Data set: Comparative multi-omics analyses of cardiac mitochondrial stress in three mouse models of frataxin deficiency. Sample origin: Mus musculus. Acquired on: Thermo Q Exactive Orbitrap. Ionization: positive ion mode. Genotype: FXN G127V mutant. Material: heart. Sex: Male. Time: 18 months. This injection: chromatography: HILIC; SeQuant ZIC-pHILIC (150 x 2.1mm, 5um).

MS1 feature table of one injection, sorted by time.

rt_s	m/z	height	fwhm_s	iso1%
155	348.326	2.6e4	25	-
155	172.072	2.6e4	12	-
156	174.149	1.8e5	11	-
156	164.107	1.6e5	12	-
156	277.105	8.8e4	8	-
156	294.191	6.6e4	12	-
156	218.186	6.2e4	8	-
156	160.097	6.0e4	14	-
156	214.141	4.6e4	8	-
156	231.182	4.1e4	5	-
156	153.139	3.9e4	31	-
156	153.102	2.8e4	178	-
156	147.092	2.8e4	48	-
156	289.140	2.7e4	14	-
156	357.212	2.5e4	9	-
156	174.091	2.5e4	13	-
156	120.966	2.5e4	11	-
156	99.092	2.4e4	12	-
156	89.073	2.4e4	7	-
156	551.632	2.4e4	21	-
156	75.100	2.4e4	164	-
157	104.107	2.8e5	29	-
157	374.238	9.8e4	11	-
157	234.206	4.6e4	13	-
157	379.194	3.1e4	9	-
157	191.082	2.7e4	122	-
158	219.084	1.7e5	9	-
158	340.248	3.2e4	12	-
160	331.205	6.0e4	12	-
160	126.091	2.8e4	53	-
162	182.129	5.0e4	13	-
162	133.086	4.7e4	11	-
162	253.175	3.7e4	7	-
162	137.107	2.4e4	21	-
162	388.306	2.4e4	17	-
164	232.986	2.2e5	9	-
164	124.076	1.8e5	11	-
164	274.012	1.1e5	9	-
164	313.185	6.4e4	11	-
164	335.168	6.1e4	9	-
